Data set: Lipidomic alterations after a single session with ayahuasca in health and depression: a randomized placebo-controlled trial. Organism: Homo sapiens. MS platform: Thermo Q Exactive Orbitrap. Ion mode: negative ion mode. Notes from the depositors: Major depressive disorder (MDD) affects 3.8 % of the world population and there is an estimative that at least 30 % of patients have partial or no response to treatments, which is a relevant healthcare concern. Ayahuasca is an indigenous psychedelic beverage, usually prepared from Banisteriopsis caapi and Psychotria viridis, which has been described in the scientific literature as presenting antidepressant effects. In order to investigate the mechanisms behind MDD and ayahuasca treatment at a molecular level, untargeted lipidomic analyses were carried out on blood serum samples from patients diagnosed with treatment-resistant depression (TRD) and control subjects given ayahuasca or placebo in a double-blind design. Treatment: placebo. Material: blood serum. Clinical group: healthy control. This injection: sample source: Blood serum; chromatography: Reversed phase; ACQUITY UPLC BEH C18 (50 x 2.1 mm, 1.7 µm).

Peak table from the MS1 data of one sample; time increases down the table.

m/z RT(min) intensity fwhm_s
379.2520 9.22 1.7e5 15
597.2178 9.22 1.7e5 25
331.1766 9.22 1.2e5 7
434.8604 9.23 1.8e5 20
378.9849 9.23 1.6e5 40
202.9969 9.23 1.4e5 4
457.2447 9.23 1.3e5 11
159.1024 9.23 1.0e5 5
217.0171 9.24 1.9e5 33
343.1756 9.24 1.5e5 10
203.0296 9.25 2.3e5 5
361.0118 9.25 1.9e5 8
227.0924 9.25 1.3e5 16
158.9887 9.25 1.2e5 6
157.0504 9.27 1.7e5 15
378.0585 9.27 1.6e5 18
642.5423 9.28 1.9e5 7
588.3066 9.28 1.5e5 6
241.1806 9.28 1.4e5 6
369.3008 9.28 1.4e5 11
449.0988 9.29 2.0e5 23
125.0971 9.29 1.5e5 12
359.2076 9.29 1.4e5 9
473.2823 9.29 1.2e5 6
276.9427 9.29 1.1e5 5
126.9871 9.29 9.7e4 6
637.3056 9.30 3.1e5 17
446.2604 9.30 1.6e5 14
356.9648 9.30 1.4e5 47
692.3382 9.30 1.4e5 4
509.3156 9.30 1.3e5 6
516.2822 9.30 1.3e5 6
118.9182 9.30 1.1e5 7
639.5681 9.31 4.8e5 11
257.1032 9.31 1.9e5 4
173.1182 9.31 1.6e5 5
825.3077 9.31 1.5e5 4
213.0768 9.31 1.4e5 7
445.2434 9.31 1.4e5 5
615.5225 9.31 1.4e5 8
461.2396 9.31 1.3e5 6
267.2330 9.31 1.3e5 6
399.2027 9.31 1.2e5 9
178.0955 9.31 1.2e5 6
532.9816 9.31 1.0e5 8
229.1442 9.31 1.0e5 21
182.9885 9.31 9.3e4 4
870.6230 9.33 3.1e5 43
183.1026 9.33 2.7e5 23
516.9351 9.33 1.4e5 4
604.2523 9.33 1.4e5 11
116.9285 9.33 1.3e5 15
361.1868 9.33 1.2e5 26
471.2901 9.34 2.3e5 21
392.9048 9.34 1.6e5 9
457.9981 9.34 1.4e5 14
301.1655 9.34 1.2e5 5
866.5811 9.34 1.2e5 4
503.2858 9.34 1.1e5 6
146.0247 9.35 2.0e5 9
433.3167 9.35 1.6e5 21
642.2628 9.35 1.3e5 9
336.9518 9.35 1.2e5 7
548.3150 9.35 1.2e5 4
183.0046 9.35 1.2e5 4
371.1705 9.35 1.0e5 16
359.1708 9.36 2.3e5 12
389.2903 9.36 2.0e5 22
327.2540 9.36 1.9e5 14
345.1555 9.36 1.9e5 19
377.0033 9.36 1.7e5 4
264.9462 9.36 1.5e5 36
217.0899 9.36 1.4e5 6
336.9097 9.36 1.4e5 14
229.1077 9.36 1.3e5 10
217.0139 9.37 4.2e5 58
865.5791 9.37 4.0e5 18
280.9741 9.37 1.7e5 12
364.8886 9.37 1.7e5 4
526.3319 9.37 1.5e5 13
204.0263 9.39 1.7e5 12
259.1188 9.39 1.6e5 4
363.0425 9.39 1.3e5 9
479.3054 9.39 1.2e5 10
149.0094 9.39 8.8e4 5
217.1080 9.40 1.4e5 10
448.9965 9.40 1.0e5 7
168.0197 9.41 1.9e5 68
217.0878 9.41 1.9e5 43
239.1286 9.41 1.8e5 8
276.9313 9.41 1.3e5 11
519.3489 9.41 1.2e5 6
137.0274 9.42 3.7e5 9
660.3458 9.42 1.7e5 11
215.1289 9.42 1.6e5 23
173.0455 9.42 1.4e5 8
301.9806 9.42 1.3e5 5
235.9536 9.43 2.9e5 54
391.3056 9.43 1.7e5 13
259.1552 9.43 1.6e5 48
149.0607 9.43 1.3e5 6
315.1811 9.43 1.2e5 13
141.0111 9.45 2.7e5 20
562.2885 9.45 1.9e5 38
563.2828 9.45 1.7e5 8
268.9014 9.45 1.3e5 16
545.0151 9.45 1.1e5 8
209.0671 9.45 8.7e4 6
473.3841 9.46 3.2e5 6
479.3744 9.46 2.1e5 5
403.1968 9.46 1.8e5 32
512.3291 9.46 1.7e5 16
449.0983 9.46 1.4e5 22
245.1030 9.46 1.4e5 19
199.1340 9.47 1.8e5 62
503.2862 9.47 1.1e5 11
461.2395 9.47 1.1e5 4
412.9510 9.47 1.1e5 6
285.2072 9.48 1.4e5 43
221.9993 9.48 1.1e5 7
486.3090 9.48 9.7e4 4
331.1761 9.49 1.4e5 12
509.3153 9.49 1.4e5 6
194.9281 9.49 1.1e5 6
344.9986 9.49 8.7e4 5
141.0920 9.51 1.1e5 19
201.0768 9.52 1.6e5 17
341.1960 9.52 1.5e5 16
285.2708 9.52 1.4e5 4
301.1294 9.52 1.3e5 9
213.0154 9.53 1.5e5 28
490.8730 9.53 1.3e5 4
257.2124 9.53 1.2e5 7
403.2334 9.53 1.2e5 6
241.1808 9.53 9.6e4 6
178.0954 9.54 1.4e5 10
379.2518 9.54 1.2e5 7
197.9631 9.54 1.2e5 25
330.9471 9.54 1.1e5 13
173.0818 9.55 1.7e5 24
375.1661 9.55 1.6e5 53
259.1187 9.55 1.4e5 9
255.1239 9.55 1.3e5 9
336.9517 9.55 1.2e5 7
186.1135 9.55 1.1e5 20
280.9741 9.57 1.4e5 6
162.0196 9.57 1.4e5 26
134.8651 9.57 1.3e5 21
137.0275 9.58 4.0e5 30
216.9178 9.58 1.8e5 48
180.0666 9.58 1.6e5 41
415.1977 9.58 1.6e5 6
127.0400 9.58 1.4e5 20
778.5877 9.58 1.4e5 9
354.0138 9.58 1.3e5 12
336.9642 9.58 1.2e5 22
269.0132 9.58 1.1e5 14
614.9845 9.58 1.0e5 12
298.2467 9.58 9.0e4 7
457.9989 9.59 1.7e5 12
225.1132 9.59 1.4e5 12
301.9805 9.59 1.3e5 5
681.3021 9.59 1.3e5 7
194.9281 9.59 1.2e5 14
219.9991 9.59 1.2e5 6
229.1080 9.59 1.0e5 6
711.3034 9.59 9.7e4 4
217.0902 9.60 1.4e5 12
465.5793 9.60 1.3e5 12
871.6262 9.62 2.1e5 27
327.1448 9.62 1.4e5 8
532.9816 9.62 1.3e5 27
748.3314 9.62 1.2e5 8
293.8913 9.62 1.2e5 14
163.0400 9.62 1.1e5 8
741.3353 9.62 1.1e5 12
690.3650 9.62 9.6e4 18
344.9989 9.62 9.1e4 4
453.3947 9.62 8.3e4 6
116.3284 9.62 8.0e4 9
257.1032 9.63 1.8e5 38
698.3286 9.63 1.6e5 31
287.1502 9.63 1.1e5 11
159.1025 9.63 1.1e5 5
375.2024 9.63 1.1e5 7
269.1396 9.64 1.1e5 6
146.9690 9.64 1.0e5 4
229.1806 9.64 7.6e4 6
141.0613 9.65 1.3e5 28
123.0563 9.65 1.1e5 7
229.0447 9.65 1.1e5 5
173.0455 9.65 9.4e4 15
802.2654 9.65 9.0e4 8
183.0046 9.65 8.5e4 4
526.3316 9.66 1.6e5 8
245.9969 9.66 1.6e5 17
217.1081 9.66 1.1e5 5
231.0872 9.66 1.1e5 5
445.2083 9.66 1.0e5 9
301.1656 9.67 1.6e5 20
